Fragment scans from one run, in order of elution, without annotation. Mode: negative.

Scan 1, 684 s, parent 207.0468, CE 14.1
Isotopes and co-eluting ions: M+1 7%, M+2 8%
107.0573 93
115.0002 999
117.9561 157
119.0062 86
121.0319 57
127.8677 60
133.0093 59
135.9773 66
136.9780 106
189.0367 687
192.9596 201
207.0449 104

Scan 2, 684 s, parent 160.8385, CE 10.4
117.0392 91
118.0283 48
119.0478 67
160.8387 999

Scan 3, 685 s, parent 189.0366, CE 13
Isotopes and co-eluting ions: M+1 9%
105.0298 350
107.0482 999
109.0517 515
115.0062 603
118.9986 506
125.0550 132
127.0734 483
141.0173 399
145.0854 627
146.0186 581
147.0270 581
160.0354 728
171.0590 389

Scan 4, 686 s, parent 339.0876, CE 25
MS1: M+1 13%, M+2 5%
101.0212 169
111.0052 999
112.0048 45
112.9868 57
113.0139 44
125.0181 42
136.9854 287
137.9874 42
151.0556 48
213.0028 45
229.0282 168

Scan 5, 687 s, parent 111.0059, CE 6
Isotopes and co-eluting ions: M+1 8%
110.9834 306
111.0048 999

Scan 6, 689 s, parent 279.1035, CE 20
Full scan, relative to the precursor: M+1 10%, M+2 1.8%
101.0217 583
102.0273 98
103.0608 83
113.0191 191
117.0536 999
118.0553 77
119.0323 346
143.0257 60
147.0218 44
279.1026 315

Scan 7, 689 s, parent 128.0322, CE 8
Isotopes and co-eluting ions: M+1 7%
128.0322 999

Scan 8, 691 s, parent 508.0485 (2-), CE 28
114.0824 50
118.0248 92
134.0152 48
167.0216 43
174.0397 47
185.0066 49
209.0388 61
214.0932 68
227.0527 63
228.0320 55
281.0616 58
349.9252 46
419.5483 62
420.0681 248
420.4968 56
420.5674 227
421.0699 70
423.0713 45
442.0649 66
458.0790 61
642.1072 48
710.1152 42
767.1497 46
795.1357 53
796.1491 44
811.1278 102
813.1539 80
840.1374 999
841.1390 493
842.0700 46
842.1458 183
843.1556 53

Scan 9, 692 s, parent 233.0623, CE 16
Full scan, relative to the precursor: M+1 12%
100.0455 88
111.0016 43
117.0530 131
125.0176 108
127.0343 55
129.0064 76
134.0197 58
141.0462 92
142.9850 67
143.0320 999
144.0270 62
145.0818 52
146.0216 414
147.0053 249
148.0113 69
159.0255 107
161.0412 110
162.0424 78
180.8592 160
196.8968 41
203.0660 86
216.8744 68
216.9041 107
233.0623 774

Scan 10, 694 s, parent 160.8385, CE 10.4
102.9998 293
118.0283 161
119.0102 166
136.0029 80
160.8387 999

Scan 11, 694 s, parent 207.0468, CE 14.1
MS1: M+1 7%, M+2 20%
114.9996 999
116.0017 419
117.9640 176
135.9749 350
136.9884 463
145.0289 249
149.9919 151
154.9447 157
162.9789 340
180.9897 198
189.0088 266
189.0366 928
192.9345 63

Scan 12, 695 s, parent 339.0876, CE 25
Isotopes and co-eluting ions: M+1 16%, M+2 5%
101.0211 183
111.0058 999
112.0096 67
112.9776 55
136.9847 339
137.9823 61
154.9944 105
183.0017 63
228.9158 51
229.0311 300
230.0358 91
254.0394 60

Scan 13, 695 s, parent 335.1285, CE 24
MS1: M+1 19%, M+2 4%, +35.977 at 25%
101.0220 715
102.0177 51
109.9987 78
111.0049 999
111.0415 210
112.0091 126
113.0210 435
119.0100 83
119.0309 149
124.9991 86
128.9257 44
131.0329 70
136.9861 511
151.0556 86
152.0292 45
154.0004 129
154.9858 147
155.0698 203
159.0284 138
162.0308 50
174.0789 62
175.0488 73
179.0507 137
183.0247 82
187.0125 86
204.9880 48
208.9066 105
210.8923 57
221.0574 63
224.8899 70
229.0018 45
229.0265 135
233.0451 61
236.9902 78
248.9678 130
278.9778 107

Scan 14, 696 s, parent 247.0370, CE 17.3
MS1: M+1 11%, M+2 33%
101.0215 415
103.9093 513
109.0295 500
111.0053 410
114.0118 599
125.0562 624
127.0304 375
135.0207 597
141.0049 435
143.0155 361
154.0748 454
159.0252 922
160.8384 381
163.0340 701
166.0811 536
175.0372 999
187.0458 382
189.8324 747
191.0498 971
191.1347 138
198.0218 574
205.0456 187

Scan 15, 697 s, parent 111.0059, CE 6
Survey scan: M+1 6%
110.9760 150
111.0058 999

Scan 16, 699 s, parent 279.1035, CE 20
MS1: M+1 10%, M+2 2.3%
101.0206 219
113.0182 293
114.0079 80
117.0534 999
118.0566 107
119.0307 254
125.0212 85
142.0475 53
143.0634 49
161.9615 112
181.0683 101
238.0427 65
279.1052 386

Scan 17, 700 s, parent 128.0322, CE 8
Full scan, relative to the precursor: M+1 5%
108.9895 296
109.0018 92
128.0321 999

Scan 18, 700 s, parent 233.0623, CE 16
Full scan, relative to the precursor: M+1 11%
101.0070 71
103.0352 78
112.0276 97
113.0174 43
117.0322 148
117.0521 55
118.0292 91
119.0138 94
125.0535 77
127.0383 70
129.0001 86
136.8578 242
137.0055 107
143.0312 997
144.0435 96
145.0482 88
146.0312 41
147.0046 68
151.0413 95
158.0540 112
160.0883 87
161.0398 59
164.0554 74
176.0453 128
177.0373 50
177.0861 60
191.9993 137
196.8623 94
198.8998 60
214.8683 97
218.9037 185
233.0623 999

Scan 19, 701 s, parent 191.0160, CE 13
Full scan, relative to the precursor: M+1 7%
113.9930 140
119.0139 103
129.0164 404
132.9973 161
134.9721 140
136.9346 299
137.0226 56
144.9813 320
147.0559 125
158.8280 198
158.8434 999
158.9993 309
159.1336 54
159.1511 82
160.8380 260
161.0062 329
162.9872 491
175.0364 163
178.0214 230

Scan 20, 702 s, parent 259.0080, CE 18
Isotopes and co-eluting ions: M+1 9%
101.0213 61
104.0367 40
128.0317 999
129.0347 72
168.8603 56
203.8261 265
204.8274 51
205.8264 189
221.8367 136
223.8333 136
259.0054 113

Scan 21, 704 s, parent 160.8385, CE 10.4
118.0280 118
119.0483 117
133.0455 25
160.8386 999

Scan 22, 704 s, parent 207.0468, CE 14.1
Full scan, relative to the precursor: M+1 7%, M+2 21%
109.0258 143
115.0020 999
116.0056 319
117.9715 118
119.0108 626
133.1734 111
135.9840 190
136.9359 573
136.9898 521
139.0232 162
154.9451 129
189.0346 317
191.0437 318
193.0196 106
204.8852 65
207.0493 225

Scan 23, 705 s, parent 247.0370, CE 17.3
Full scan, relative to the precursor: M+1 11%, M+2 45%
101.0269 60
102.0522 481
110.0188 73
111.0420 281
112.0375 282
114.0228 197
115.0110 206
116.0298 638
119.0337 351
121.0241 195
129.8575 178
133.0263 499
140.9966 258
141.0171 999
159.0282 252
162.1698 544
162.8358 220
170.0407 212
170.9864 207
188.0806 98
192.9538 183
203.0263 76
203.9875 161
226.9881 236
228.9227 106

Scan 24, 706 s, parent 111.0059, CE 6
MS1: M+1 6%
105.7969 93
111.0055 999

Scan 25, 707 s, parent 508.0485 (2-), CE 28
114.0265 53
118.0283 59
151.0296 45
183.0202 55
193.0506 50
198.9931 46
237.0399 72
248.0301 54
281.0473 48
346.0956 47
360.5589 56
367.0307 60
374.5979 58
375.2859 58
391.0640 47
406.0646 83
413.0763 44
419.5663 180
420.0197 61
420.0711 318
420.5678 237
447.2412 42
725.1335 56
767.1412 45
768.1528 70
770.1441 55
783.1592 53
784.1486 46
811.1417 132
812.1432 174
840.0157 47
840.1393 999
841.0683 72
841.1431 440
842.1414 238
843.1326 42

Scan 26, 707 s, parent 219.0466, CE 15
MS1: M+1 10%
100.0103 79
101.0203 96
111.0429 62
115.0333 48
121.0242 52
125.0215 51
129.0068 52
131.0313 73
135.0450 43
140.9867 47
141.0168 91
147.8888 93
156.9973 56
159.0261 135
166.8617 567
168.8584 119
175.0580 43
177.0138 62
178.9077 51
201.8301 999
202.8255 62
203.8262 337
219.0456 841

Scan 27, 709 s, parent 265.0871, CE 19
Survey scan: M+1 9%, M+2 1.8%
101.0207 311
103.0369 999
104.0308 65
104.0414 56
111.0048 397
112.0091 80
113.0209 631
119.0303 275
131.0306 119
136.0125 54
163.0313 87
174.0368 73
229.0289 57
239.0582 114
265.0873 690

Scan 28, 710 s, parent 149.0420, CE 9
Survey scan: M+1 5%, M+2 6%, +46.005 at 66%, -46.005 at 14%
107.0106 414
107.0362 999
118.8809 315
118.8961 141
119.0471 499
122.0221 434
129.1490 340

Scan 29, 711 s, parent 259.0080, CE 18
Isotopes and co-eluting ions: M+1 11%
101.0114 43
113.0173 40
121.0087 41
125.0207 61
128.0330 999
129.0119 50
137.9855 43
138.9624 74
141.0181 63
142.0823 73
148.8513 73
158.0088 73
160.0481 55
168.0643 100
168.8618 70
170.0407 77
174.0537 63
181.0662 53
185.8754 43
186.8689 94
200.0551 56
202.8328 79
203.8273 747
204.8117 116
204.8268 89
205.7790 58
205.8264 657
220.8351 88
221.8092 89
221.8381 511
222.8374 137
223.8319 360
233.0613 62
244.8390 67
259.0079 719

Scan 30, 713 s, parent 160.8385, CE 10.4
119.0107 215
119.0372 243
133.0398 134
160.8384 999

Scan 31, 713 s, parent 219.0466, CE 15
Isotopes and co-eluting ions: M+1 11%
100.0076 19
113.0213 116
115.0271 75
118.0285 64
120.0189 68
127.0380 116
129.0075 142
129.0161 127
131.0329 47
134.0203 49
141.0168 182
147.8715 31
159.0255 413
160.0177 37
166.8589 255
183.8688 22
191.0437 34
199.8339 23
201.8321 426
202.1892 18
202.8230 41
203.8286 84
219.0449 999

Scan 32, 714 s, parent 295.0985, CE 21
101.0122 218
101.0209 706
102.0233 115
111.0055 415
112.0054 61
112.9952 149
113.0212 279
116.0423 201
117.0545 131
119.0142 175
119.0325 999
119.9959 70
120.0378 88
133.0258 204
133.0470 62
134.0053 152
143.0324 83
145.0455 72
160.8247 111
167.0077 52
175.0304 48
181.0702 90
188.0663 80
218.9915 97
232.0590 234
235.1388 50
237.0595 119
251.0708 83
254.0423 155
280.9989 64
295.0992 226

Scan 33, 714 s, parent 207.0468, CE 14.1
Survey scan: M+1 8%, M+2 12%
101.0025 53
101.0329 63
112.9989 94
113.0225 477
114.0079 64
114.9991 141
126.0329 155
135.9817 71
136.9901 35
146.9365 57
166.0429 238
175.0248 111
189.0177 57
192.0110 42
192.9587 171
207.0477 999

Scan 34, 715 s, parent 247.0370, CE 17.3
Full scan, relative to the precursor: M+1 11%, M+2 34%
101.0205 450
102.9999 198
109.9330 429
111.0420 552
113.0211 401
129.0159 596
135.0369 564
137.9820 156
141.0168 618
142.0809 300
143.0840 229
144.0316 592
144.0853 120
147.0140 164
154.9447 316
156.1998 703
160.0499 585
160.8247 166
161.0228 166
162.0277 333
175.0387 999
178.9773 279
183.0042 349
186.0566 541
193.9629 415
196.0374 293
210.9758 380

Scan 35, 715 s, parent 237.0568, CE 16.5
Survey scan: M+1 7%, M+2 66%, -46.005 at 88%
101.0075 97
101.0223 91
103.0140 70
107.0040 121
112.0349 63
113.0211 80
115.0380 87
117.0168 122
117.9526 74
118.9796 66
123.8947 64
124.0381 66
125.0190 999
126.0124 112
126.0244 165
126.9993 163
129.0153 559
131.0212 122
136.9881 182
145.0105 76
147.0239 166
151.0392 175
157.0414 76
166.8627 121
169.0206 81
176.0453 69
176.0732 148
177.0390 176
198.8949 95
201.8871 67
205.0304 270
216.9047 482
218.9016 318
219.0435 73
219.8167 81
220.0852 97

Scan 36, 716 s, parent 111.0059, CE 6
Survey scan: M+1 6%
111.0069 999

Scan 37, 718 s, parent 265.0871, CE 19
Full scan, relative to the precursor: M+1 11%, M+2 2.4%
101.0221 304
101.0584 85
102.0269 111
103.0372 999
104.0378 65
106.0438 99
111.0043 646
112.0091 85
119.0304 253
131.0330 75
134.0468 112
149.0467 92
163.0315 103
265.0880 512

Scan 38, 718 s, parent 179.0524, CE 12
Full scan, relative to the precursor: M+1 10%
101.0157 79
110.0207 43
121.0203 102
124.0159 285
125.0134 63
133.9135 62
134.9034 165
137.0198 57
139.9975 77
143.0298 148
144.8681 375
149.0382 185
161.0461 33
166.0416 63
179.0544 999

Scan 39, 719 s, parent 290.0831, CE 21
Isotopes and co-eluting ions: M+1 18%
119.0154 48
128.0324 999
129.0338 105
170.0421 73
172.0557 50
200.0512 133

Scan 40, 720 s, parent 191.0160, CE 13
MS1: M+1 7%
100.0077 196
101.0210 763
102.0233 107
108.0138 112
111.0273 171
113.0211 77
114.9952 158
115.0372 110
115.0587 51
119.0140 428
125.0248 157
127.0382 144
136.9254 86
145.0650 222
146.0147 156
146.0604 277
146.9541 185
146.9710 57
146.9921 67
147.0259 93
150.0095 138
158.0419 351
158.8448 999
175.0402 492

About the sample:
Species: Homo sapiens
Acquired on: Agilent 6550 QTOF
Preparation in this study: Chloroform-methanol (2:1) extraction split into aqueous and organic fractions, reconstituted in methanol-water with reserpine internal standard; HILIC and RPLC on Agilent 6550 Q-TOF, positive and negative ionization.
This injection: method: HILIC negative mode; material: follicular fluid; clinical group: unexplained infertility; sample source: Follicular fluid; fertility status: UI
Dataset: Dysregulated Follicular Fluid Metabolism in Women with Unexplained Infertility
